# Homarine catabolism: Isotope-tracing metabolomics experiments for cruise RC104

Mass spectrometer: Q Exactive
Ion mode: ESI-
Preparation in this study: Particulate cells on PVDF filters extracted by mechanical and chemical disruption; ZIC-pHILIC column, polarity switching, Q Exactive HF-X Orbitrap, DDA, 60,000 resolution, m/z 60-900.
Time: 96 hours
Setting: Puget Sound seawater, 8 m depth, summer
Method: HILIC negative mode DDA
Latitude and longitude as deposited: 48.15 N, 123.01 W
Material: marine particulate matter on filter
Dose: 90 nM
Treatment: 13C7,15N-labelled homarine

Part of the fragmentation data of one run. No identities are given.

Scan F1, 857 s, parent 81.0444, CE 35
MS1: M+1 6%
64.0180 5
65.0133 20
78.9579 2
81.0445 100

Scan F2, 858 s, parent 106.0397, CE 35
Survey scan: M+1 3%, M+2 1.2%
59.9952 1
64.0180 10
65.0132 14
79.0290 1
106.0398 100

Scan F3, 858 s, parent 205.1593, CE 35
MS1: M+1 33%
74.9925 2
87.0073 1
125.0232 3
189.1276 1
205.1591 100

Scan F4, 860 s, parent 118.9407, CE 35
95.9510 29
118.9409 100

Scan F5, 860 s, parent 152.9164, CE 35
152.9166 100
152.9702 1

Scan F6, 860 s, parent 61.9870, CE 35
60.9919 1
61.9871 100
61.9951 27

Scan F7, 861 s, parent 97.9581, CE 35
80.9554 4
80.9602 1
81.9518 1
97.9582 100

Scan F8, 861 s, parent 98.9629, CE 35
81.9519 22
98.9628 100

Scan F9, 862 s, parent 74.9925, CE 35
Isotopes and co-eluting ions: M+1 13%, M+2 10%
59.9660 1
74.9925 100

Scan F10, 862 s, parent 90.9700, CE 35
50.0024 4
59.9660 1
62.0851 1
64.0180 1
74.9895 12
82.9172 1
90.9701 100

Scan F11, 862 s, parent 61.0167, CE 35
60.9918 100

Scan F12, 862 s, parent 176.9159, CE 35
96.9589 100
136.9391 5
176.9162 4

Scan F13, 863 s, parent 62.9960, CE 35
62.9961 100

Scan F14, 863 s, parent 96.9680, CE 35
79.9561 100

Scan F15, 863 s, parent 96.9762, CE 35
79.9561 100

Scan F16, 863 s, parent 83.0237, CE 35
65.0133 2
66.8860 1
76.0699 1
76.0991 1
83.0238 100

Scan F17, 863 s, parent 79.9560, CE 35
79.9561 100

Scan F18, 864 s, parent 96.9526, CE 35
79.9561 100

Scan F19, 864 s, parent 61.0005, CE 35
60.9919 100

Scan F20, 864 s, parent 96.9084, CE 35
79.9561 100

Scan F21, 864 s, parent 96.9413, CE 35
79.9561 100

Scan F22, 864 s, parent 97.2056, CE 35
79.9561 100

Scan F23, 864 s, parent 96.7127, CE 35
79.9560 100

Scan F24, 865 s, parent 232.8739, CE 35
96.9588 37
152.9166 100
170.9273 8
232.8739 49

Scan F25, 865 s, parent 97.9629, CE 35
80.9555 24
80.9603 3
81.9518 8
97.9628 100

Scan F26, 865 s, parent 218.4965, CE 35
96.9588 32
98.9546 25
98.9629 5
136.9390 34
137.9397 9
138.9362 100
156.9471 2

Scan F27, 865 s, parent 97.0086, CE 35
79.9561 100

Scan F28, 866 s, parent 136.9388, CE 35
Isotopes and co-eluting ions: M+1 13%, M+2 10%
136.9389 100

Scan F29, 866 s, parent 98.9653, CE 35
81.9519 21
98.9628 100

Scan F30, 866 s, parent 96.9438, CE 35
79.9560 100

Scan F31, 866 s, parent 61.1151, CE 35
60.9919 100

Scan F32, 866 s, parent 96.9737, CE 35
79.9561 100

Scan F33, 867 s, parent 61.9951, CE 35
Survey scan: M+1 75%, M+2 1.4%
61.9871 100
61.9951 34

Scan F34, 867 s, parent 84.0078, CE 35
54.9107 100
58.9191 83
58.9874 84
63.0269 97
75.0816 92

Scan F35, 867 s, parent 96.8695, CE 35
79.9561 100

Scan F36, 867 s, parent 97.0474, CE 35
79.9561 100

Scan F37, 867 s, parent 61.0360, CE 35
60.9919 100

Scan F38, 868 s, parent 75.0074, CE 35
59.9660 100

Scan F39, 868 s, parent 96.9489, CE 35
79.9561 100

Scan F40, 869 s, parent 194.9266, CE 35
96.9588 100

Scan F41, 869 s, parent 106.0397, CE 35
59.9953 1
64.0180 11
65.0133 14
79.0289 1
106.0398 100

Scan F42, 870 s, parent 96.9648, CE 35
79.9561 100

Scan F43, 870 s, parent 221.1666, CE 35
64.0539 5
66.9201 4
96.9588 7
98.9547 21
100.9588 8
136.9389 9
138.9363 100
140.9323 75
140.9403 12
164.0831 6
216.0448 29

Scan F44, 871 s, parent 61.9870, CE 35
61.9871 100
61.9952 36

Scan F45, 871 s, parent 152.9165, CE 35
152.9166 100

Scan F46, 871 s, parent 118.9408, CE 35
95.9510 29
118.9408 100

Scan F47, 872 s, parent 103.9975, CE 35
52.9526 10
60.0079 100
60.0341 11
65.9893 12
70.0988 11
73.0663 12

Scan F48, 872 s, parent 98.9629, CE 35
81.9518 22
98.9628 100

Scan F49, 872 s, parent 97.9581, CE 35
80.9554 4
80.9602 1
81.9519 1
97.9582 100

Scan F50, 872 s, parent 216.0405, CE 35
96.9588 92
136.9389 100
154.9496 2

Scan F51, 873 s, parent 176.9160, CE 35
96.9588 100
97.0394 2
176.9161 4

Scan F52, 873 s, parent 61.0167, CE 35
60.9919 100

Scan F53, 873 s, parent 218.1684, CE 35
96.9589 29
97.9582 6
98.9547 18
98.9629 3
136.9390 28
137.9397 100
138.9363 62
155.9503 2

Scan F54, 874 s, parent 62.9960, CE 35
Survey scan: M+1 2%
62.9961 100

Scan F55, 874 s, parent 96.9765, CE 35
79.9561 100

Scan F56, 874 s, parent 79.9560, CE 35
79.9561 100

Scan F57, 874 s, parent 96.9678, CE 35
79.9561 100

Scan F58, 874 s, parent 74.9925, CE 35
59.9661 1
72.9919 1
74.9925 100

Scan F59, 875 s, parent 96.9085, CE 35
79.9561 100

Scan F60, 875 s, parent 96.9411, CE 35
79.9561 100
